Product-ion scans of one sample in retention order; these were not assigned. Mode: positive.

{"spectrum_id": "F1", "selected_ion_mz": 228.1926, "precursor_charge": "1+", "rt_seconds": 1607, "mzs": [109.0889, 151.1370, 175.0666, 193.0759, 210.1239, 211.0807], "intensities": [22, 32, 349, 828, 149, 999]}

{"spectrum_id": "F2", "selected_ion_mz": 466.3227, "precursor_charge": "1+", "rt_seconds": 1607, "mzs": [155.0080, 294.3112, 312.3214, 392.2865, 448.3116, 466.3214], "intensities": [44, 999, 427, 119, 199, 207]}

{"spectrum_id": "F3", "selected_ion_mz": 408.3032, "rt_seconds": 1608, "mzs": [94.0253, 106.8696, 110.8967, 136.0717, 150.0867, 164.1020, 178.1178, 192.1321, 205.7622, 206.1486, 221.1712, 229.9429, 248.1585, 250.1741, 266.1687, 267.1722, 267.1999, 268.1761, 279.9017, 281.9341, 283.6895, 285.0646, 390.2909, 406.2706], "intensities": [98, 43, 38, 68, 63, 99, 168, 57, 48, 136, 304, 41, 271, 999, 434, 162, 37, 69, 48, 47, 49, 46, 74, 40]}

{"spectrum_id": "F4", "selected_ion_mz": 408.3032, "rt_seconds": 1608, "mzs": [119.0748, 166.1450, 180.0654, 220.1837, 221.2148, 238.2079, 248.1686, 249.1891, 250.1734, 266.1978, 267.2406, 268.2363, 287.9477, 294.2365, 302.2725, 303.3594, 316.3116, 317.9811, 320.3486, 323.0505, 334.3752, 348.2372, 351.0716, 362.3378, 364.2841, 366.3328, 372.0424, 374.3025, 390.3706, 391.2955, 406.3379], "intensities": [51, 71, 38, 88, 583, 70, 88, 190, 999, 606, 235, 41, 69, 78, 88, 24, 25, 82, 34, 60, 54, 109, 49, 508, 66, 25, 44, 160, 142, 152, 259]}

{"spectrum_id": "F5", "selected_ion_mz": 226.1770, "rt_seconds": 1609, "mzs": [149.1338, 163.1241, 173.1172, 191.1150, 198.2521, 208.1592, 209.1270], "intensities": [27, 44, 379, 391, 34, 999, 749]}

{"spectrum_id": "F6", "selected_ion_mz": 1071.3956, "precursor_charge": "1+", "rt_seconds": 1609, "mzs": [106.8682, 131.1294, 134.0270, 191.1402, 214.2171, 244.9597, 266.2193, 286.7576, 287.1017, 294.0055, 304.9348, 315.0525, 333.0629, 347.0770, 377.0490, 403.9409, 433.1127, 456.3172, 458.2235, 479.0721, 497.0838, 511.0980, 536.5640, 569.3983, 583.8893, 587.3701, 629.8752, 660.9287, 695.7833, 728.9608, 799.5794, 823.9380], "intensities": [33, 34, 32, 66, 34, 157, 38, 30, 386, 33, 182, 262, 161, 184, 50, 32, 999, 31, 34, 714, 140, 819, 30, 34, 39, 37, 32, 39, 36, 37, 40, 34]}

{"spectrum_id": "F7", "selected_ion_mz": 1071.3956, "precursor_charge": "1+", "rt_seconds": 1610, "mzs": [305.0233, 409.2277, 415.0293, 433.2051, 479.1022, 511.1154, 567.1926, 569.0316, 590.5042, 712.3398, 737.4371, 789.4847, 799.3876, 877.1567, 881.2921, 927.4818, 935.7307, 938.3035, 959.2151, 980.6973, 983.3591, 986.5929, 1013.4667, 1015.4216, 1016.2386, 1035.7198, 1036.9104, 1039.4664, 1044.0255], "intensities": [28, 30, 38, 376, 78, 991, 876, 49, 33, 25, 23, 34, 36, 38, 55, 101, 34, 28, 443, 35, 182, 22, 54, 999, 34, 39, 22, 64, 24]}

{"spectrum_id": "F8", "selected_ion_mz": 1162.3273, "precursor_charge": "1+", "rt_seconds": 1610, "mzs": [335.8840, 378.0323, 395.8670, 438.0105, 524.0428, 570.0020, 600.0308, 601.0333, 602.0281, 967.4547, 1061.1218], "intensities": [28, 32, 71, 43, 162, 174, 68, 72, 999, 22, 20]}

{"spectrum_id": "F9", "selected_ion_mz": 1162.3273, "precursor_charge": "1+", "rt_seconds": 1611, "mzs": [524.1121, 570.0692, 600.0637, 601.3118, 602.0866, 602.8436, 656.0737, 657.2449, 658.1259, 1079.3492, 1135.4349], "intensities": [45, 55, 46, 70, 771, 25, 50, 104, 999, 207, 24]}

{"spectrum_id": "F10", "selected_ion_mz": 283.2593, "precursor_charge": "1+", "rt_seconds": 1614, "mzs": [89.0790, 133.0665, 137.1326, 139.0997, 151.0052, 167.0747, 171.1640, 177.1566, 183.1055, 205.1939, 211.1966, 213.1570, 223.1114, 225.1152, 227.1219, 247.2887, 248.2658, 265.2360, 266.1826], "intensities": [22, 31, 20, 21, 22, 21, 70, 50, 26, 42, 27, 56, 42, 36, 33, 225, 65, 999, 167]}

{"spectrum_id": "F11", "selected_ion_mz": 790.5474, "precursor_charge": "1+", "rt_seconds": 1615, "mzs": [184.0852, 346.1792, 399.3943, 449.9982, 452.3352, 527.2739, 533.3935, 545.3269, 569.3499, 581.2002, 589.7423, 591.6064, 605.5800, 606.5293, 614.6948, 622.2701, 626.2979, 632.3402, 638.3875, 644.5261, 649.6540, 674.6575, 703.4863, 715.7405, 716.5408, 726.3152, 727.5961, 730.2357, 731.4517, 732.5376, 734.3458, 744.6174, 747.7275, 758.3126, 772.6294, 773.6940], "intensities": [88, 35, 36, 30, 33, 28, 26, 21, 29, 32, 22, 120, 999, 22, 24, 45, 25, 24, 22, 34, 24, 28, 20, 28, 39, 26, 35, 27, 227, 30, 84, 31, 48, 25, 247, 69]}

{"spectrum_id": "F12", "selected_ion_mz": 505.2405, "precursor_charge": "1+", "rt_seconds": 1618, "mzs": [149.0206, 179.0103, 243.0006, 271.1897, 285.1521, 327.3296, 341.2217, 379.2136, 393.1969, 409.2375, 414.4282, 417.2745, 427.2750, 429.4145, 431.0011, 444.2776, 445.3273, 447.2756, 449.2897, 460.4563, 462.2969, 469.2769, 473.2010, 474.4425, 475.1992, 482.5496, 487.3647, 488.4656, 489.1390, 496.8001], "intensities": [29, 47, 22, 104, 64, 51, 48, 200, 31, 323, 25, 280, 225, 22, 41, 22, 49, 66, 244, 62, 39, 63, 999, 34, 58, 27, 140, 141, 276, 49]}

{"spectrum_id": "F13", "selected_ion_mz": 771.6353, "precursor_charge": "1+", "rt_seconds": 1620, "mzs": [184.0949, 354.2966, 358.3647, 398.2009, 445.1390, 474.2041, 503.3676, 512.4553, 531.3044, 532.3157, 541.2480, 545.8214, 552.4363, 553.1829, 564.5898, 577.0610, 586.1823, 611.5829, 618.5991, 666.8884, 669.2716, 683.0437, 689.8197, 697.3677, 710.7101, 711.5360, 712.8171, 713.6271, 714.9872, 715.5991, 716.3732, 721.6287, 738.4043, 739.1021, 753.6313, 754.7188], "intensities": [340, 52, 49, 60, 103, 59, 55, 55, 60, 58, 44, 71, 48, 83, 62, 46, 45, 47, 57, 50, 118, 67, 76, 72, 118, 145, 153, 181, 132, 70, 82, 53, 103, 68, 353, 999]}

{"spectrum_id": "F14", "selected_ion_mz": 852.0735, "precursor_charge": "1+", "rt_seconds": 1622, "mzs": [418.3795, 420.4345, 455.3957, 509.9616, 541.4353, 568.1638, 569.4738, 581.3524, 608.3533, 633.2935, 643.5903, 645.8123, 646.9598, 651.2214, 666.5751, 667.6171, 732.2640, 753.5155, 765.7275, 767.4658, 771.9028, 776.0360, 792.7784, 793.7998, 798.8503, 808.5815, 809.6926, 816.1178, 819.5294, 829.7406, 833.5286, 834.4559, 835.1228, 835.7795, 836.4684, 842.9049], "intensities": [24, 36, 24, 29, 29, 33, 23, 22, 22, 28, 42, 44, 30, 28, 61, 126, 50, 26, 74, 33, 39, 47, 116, 177, 28, 35, 40, 22, 22, 41, 238, 218, 999, 31, 24, 48]}

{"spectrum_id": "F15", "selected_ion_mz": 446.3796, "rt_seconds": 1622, "mzs": [105.0322, 105.0684, 106.0712, 109.1009, 113.0571, 117.0682, 129.0676, 131.0835, 144.9291, 154.9767, 176.9896, 177.9932, 206.2079, 213.9642, 260.8560, 394.7179, 428.3490], "intensities": [660, 415, 152, 111, 107, 377, 117, 133, 113, 103, 999, 197, 112, 119, 138, 119, 124]}

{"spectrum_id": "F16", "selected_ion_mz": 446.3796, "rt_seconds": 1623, "mzs": [105.1266, 113.1138, 117.0929, 129.0407, 151.1614, 157.0968, 195.1421, 217.1856, 227.1048, 237.2012, 258.1133, 273.3191, 276.2106, 293.1917, 297.3046, 306.3640, 312.3666, 325.1813, 329.2995, 340.2539, 341.2900, 360.3664, 361.1810, 371.7860, 384.4393, 387.3893, 390.4110, 391.1581, 410.2840, 411.2858, 414.2074, 428.3538, 429.3065, 430.1809, 437.8547, 446.3845], "intensities": [41, 37, 37, 82, 45, 40, 50, 39, 37, 57, 38, 52, 45, 35, 75, 35, 37, 92, 43, 122, 41, 43, 100, 46, 48, 68, 61, 85, 37, 138, 114, 417, 500, 575, 35, 999]}

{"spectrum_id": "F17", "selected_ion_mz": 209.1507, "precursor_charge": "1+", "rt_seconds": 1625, "mzs": [109.1045, 123.1053, 131.0848, 135.1735, 137.0526, 147.1214, 149.1591, 151.9832, 163.1662, 165.1462, 166.1693, 167.0828, 173.1133, 174.1897, 181.1599, 191.1558, 192.1795], "intensities": [22, 30, 23, 24, 35, 61, 136, 27, 71, 21, 57, 35, 434, 26, 55, 999, 144]}

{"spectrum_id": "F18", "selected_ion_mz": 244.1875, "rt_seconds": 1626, "mzs": [148.0723, 181.1876, 198.1750, 209.1924, 216.0485, 226.1329, 227.1290], "intensities": [28, 114, 48, 135, 55, 212, 999]}

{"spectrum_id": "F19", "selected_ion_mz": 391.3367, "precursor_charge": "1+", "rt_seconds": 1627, "mzs": [93.0536, 97.1002, 101.0584, 115.0737, 119.0683, 119.0839, 131.0683, 133.0839, 149.0210, 149.0784, 167.0314, 167.0887, 251.0429], "intensities": [36, 25, 66, 72, 43, 24, 203, 98, 999, 166, 90, 72, 28]}

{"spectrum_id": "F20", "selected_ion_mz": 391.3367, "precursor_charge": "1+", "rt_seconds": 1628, "mzs": [71.0726, 93.1259, 113.0637, 115.1100, 119.0517, 131.0117, 133.0116, 141.1795, 148.9903, 167.0338, 195.1314, 225.1897, 251.0883, 261.0197, 279.1036, 280.0558, 281.2108, 299.2719, 317.3911, 343.3667, 355.2628, 372.2061, 373.3115, 374.3241], "intensities": [60, 20, 113, 61, 44, 212, 88, 25, 906, 481, 25, 83, 76, 125, 405, 26, 300, 488, 110, 100, 90, 22, 999, 38]}

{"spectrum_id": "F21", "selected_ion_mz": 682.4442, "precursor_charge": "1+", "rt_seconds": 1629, "mzs": [90.0621, 102.0663, 117.0894, 131.0682, 133.0840, 134.0874, 165.0282, 177.1093, 184.0715, 297.1205, 353.1823, 525.2134, 581.2719, 637.3316], "intensities": [21, 20, 32, 23, 266, 31, 35, 75, 37, 23, 333, 51, 516, 999]}

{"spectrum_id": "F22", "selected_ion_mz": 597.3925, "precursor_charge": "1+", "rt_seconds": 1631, "mzs": [219.1125, 512.4119, 523.3363, 524.2747, 539.3246, 541.2802, 579.5466, 580.3948], "intensities": [999, 112, 44, 49, 36, 29, 130, 189]}

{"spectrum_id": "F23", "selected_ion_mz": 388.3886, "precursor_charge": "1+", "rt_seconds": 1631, "mzs": [91.0529, 119.0838, 268.2956, 270.3112, 388.3878], "intensities": [26, 999, 207, 35, 307]}

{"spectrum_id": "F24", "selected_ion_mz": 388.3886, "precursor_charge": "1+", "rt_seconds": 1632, "mzs": [119.0926, 259.2346, 315.2494, 328.3506, 329.1693, 330.2474, 370.2821, 371.2206, 388.3887], "intensities": [100, 59, 62, 11, 5, 9, 56, 77, 999]}

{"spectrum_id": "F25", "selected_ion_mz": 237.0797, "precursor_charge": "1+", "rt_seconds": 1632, "mzs": [116.9664, 134.9766, 152.9870, 195.0331, 237.0801], "intensities": [777, 102, 25, 999, 70]}

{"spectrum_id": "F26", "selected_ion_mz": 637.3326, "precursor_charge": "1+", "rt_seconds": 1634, "mzs": [165.0287, 229.0954, 239.0794, 241.0588, 297.1208, 337.0191, 353.1826, 393.0809, 525.1516, 525.2154, 581.1971, 581.2774, 637.3332], "intensities": [150, 25, 26, 75, 129, 23, 999, 52, 77, 225, 126, 882, 929]}

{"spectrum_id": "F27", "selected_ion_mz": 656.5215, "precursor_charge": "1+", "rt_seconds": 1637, "mzs": [97.0998, 99.1152, 111.1151, 113.1309, 117.0892, 131.0680, 133.0839, 177.1092, 221.1345], "intensities": [87, 26, 50, 20, 109, 36, 999, 276, 24]}

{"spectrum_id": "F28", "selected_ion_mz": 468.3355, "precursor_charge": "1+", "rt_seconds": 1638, "mzs": [294.3113, 295.3146, 296.3178, 312.3215, 313.3249, 314.3279, 393.2895, 394.2926, 450.3180, 468.3298], "intensities": [574, 363, 999, 127, 93, 284, 21, 89, 52, 38]}

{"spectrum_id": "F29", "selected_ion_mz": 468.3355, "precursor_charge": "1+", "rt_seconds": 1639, "mzs": [312.3602, 313.3658, 314.3206, 425.2839, 448.4485, 449.3726, 450.3573, 451.3543], "intensities": [46, 54, 118, 82, 37, 151, 999, 29]}

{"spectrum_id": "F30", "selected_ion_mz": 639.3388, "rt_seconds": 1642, "mzs": [165.0285, 297.1213, 298.1246, 353.1822, 354.1858, 355.1881, 526.2117, 527.2146, 582.2740, 583.2768, 639.3381], "intensities": [26, 15, 18, 123, 206, 173, 37, 77, 134, 567, 999]}

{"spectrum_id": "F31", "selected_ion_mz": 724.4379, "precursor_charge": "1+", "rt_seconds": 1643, "mzs": [106.8728, 107.9332, 120.9643, 146.9794, 184.0702, 204.0020, 231.9506, 260.8165, 269.2326, 292.2237, 353.1826, 441.2337, 515.4756, 525.4154, 581.2675, 604.5425, 637.3314, 687.5519, 706.5748], "intensities": [40, 35, 37, 95, 365, 44, 37, 36, 34, 104, 300, 51, 39, 44, 473, 39, 999, 42, 36]}

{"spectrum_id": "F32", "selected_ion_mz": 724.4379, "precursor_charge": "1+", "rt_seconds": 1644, "mzs": [364.2224, 625.6369, 626.5209, 637.3640, 638.4238, 639.5098, 663.3904, 664.4857, 666.3734, 681.6313, 706.3319, 707.3676], "intensities": [36, 30, 38, 999, 32, 32, 34, 29, 25, 41, 111, 24]}

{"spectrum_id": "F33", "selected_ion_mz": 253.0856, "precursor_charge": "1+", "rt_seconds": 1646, "mzs": [93.0687, 95.0841, 96.9235, 97.0997, 98.0939, 108.9250, 109.0997, 116.9664, 120.9809, 121.0997, 123.1151, 126.9344, 132.9611, 133.0987, 135.1141, 135.8789, 138.9906, 140.9886, 148.9884, 150.9536, 150.9704, 151.1447, 168.9813, 192.9993, 195.0327, 196.1650, 197.1294, 211.0222, 211.1452, 211.9087, 227.9227, 229.9200, 235.1197, 235.1407, 239.9154], "intensities": [44, 164, 32, 55, 42, 999, 129, 697, 44, 43, 94, 76, 211, 38, 36, 31, 150, 111, 36, 148, 53, 37, 573, 81, 448, 83, 34, 42, 36, 48, 45, 953, 36, 58, 194]}

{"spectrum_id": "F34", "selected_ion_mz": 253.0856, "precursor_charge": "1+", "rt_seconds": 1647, "mzs": [111.1423, 113.1223, 133.1257, 136.1438, 137.1546, 149.0449, 151.0727, 153.1228, 161.1263, 165.1241, 169.0058, 171.1531, 175.0368, 177.0421, 193.0102, 195.0406, 197.1271, 207.2201, 209.1440, 211.0002, 217.1861, 235.1329], "intensities": [26, 20, 24, 25, 45, 33, 45, 21, 28, 29, 51, 27, 71, 52, 316, 999, 31, 115, 38, 574, 134, 716]}

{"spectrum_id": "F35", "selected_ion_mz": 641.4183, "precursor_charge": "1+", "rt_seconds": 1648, "mzs": [283.1416, 309.0912, 314.2314, 315.2668, 337.3782, 339.2135, 354.2196, 359.2504, 373.0426, 383.2614, 439.3808, 465.3886, 483.4510, 495.4330, 496.4989, 504.2941, 511.2087, 513.5424, 521.3121, 543.4670, 551.1119, 555.7970, 559.1646, 566.2822, 581.6481, 583.3733, 584.3871, 585.3456, 597.4921, 598.5632, 603.2536, 614.5082, 623.4448, 624.4091, 626.9371, 635.5685], "intensities": [126, 144, 67, 85, 71, 66, 111, 58, 72, 63, 78, 83, 70, 127, 93, 58, 70, 65, 90, 127, 69, 80, 186, 95, 129, 253, 448, 999, 89, 63, 104, 118, 720, 178, 98, 117]}

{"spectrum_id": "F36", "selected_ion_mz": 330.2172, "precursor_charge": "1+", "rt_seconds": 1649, "mzs": [95.0843, 97.1001, 98.9826, 109.0998, 123.1140, 130.0844, 210.0963, 227.1968, 265.9355, 268.2935, 270.2386, 282.3118, 294.3106, 312.3211, 320.8479], "intensities": [36, 23, 39, 35, 25, 32, 33, 21, 54, 30, 120, 48, 101, 999, 26]}

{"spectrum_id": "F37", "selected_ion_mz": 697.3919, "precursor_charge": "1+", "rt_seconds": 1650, "mzs": [98.8753, 120.9646, 134.8914, 184.0712, 207.8904, 280.3406, 447.2603, 577.5081, 582.2735, 583.2736, 599.4921, 600.2474, 638.3366, 638.4939, 639.3382, 670.6016], "intensities": [52, 113, 49, 80, 58, 66, 49, 288, 137, 284, 170, 58, 176, 63, 999, 60]}

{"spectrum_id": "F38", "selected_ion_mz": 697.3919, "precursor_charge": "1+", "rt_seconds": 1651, "mzs": [341.3359, 524.8384, 559.5328, 568.0143, 577.5868, 599.5888, 612.2355, 623.4763, 634.3837, 637.3217, 638.3833, 639.4454, 640.2062, 641.4421, 653.5308, 679.3525, 680.5490], "intensities": [25, 32, 32, 21, 55, 254, 37, 24, 22, 88, 261, 999, 24, 41, 31, 67, 144]}

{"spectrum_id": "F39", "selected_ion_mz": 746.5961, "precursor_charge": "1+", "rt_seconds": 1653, "mzs": [183.9611, 185.0238, 547.4122, 605.6686, 648.5618, 690.2537, 703.5074, 710.3488, 711.4551, 714.5782, 728.4349, 729.4823], "intensities": [999, 23, 65, 126, 23, 32, 23, 21, 28, 21, 161, 137]}

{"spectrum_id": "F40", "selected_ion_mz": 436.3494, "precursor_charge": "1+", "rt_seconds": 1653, "mzs": [98.9828, 124.9980, 184.0703, 436.3480], "intensities": [23, 156, 136, 999]}

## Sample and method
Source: Homo sapiens
MS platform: LTQ Orbitrap Velos
Sample: time: 48 h; method: lipidomics LC-MS/MS, positive mode, C18 column, LTQ Orbitrap Velos; extract: MPLEx chloroform/methanol, organic phase (lipids); strain: Calu-3; treatment: pandemic H1N1 influenza virus (Cal04); material: cultured lung cells, lipid extract
Title: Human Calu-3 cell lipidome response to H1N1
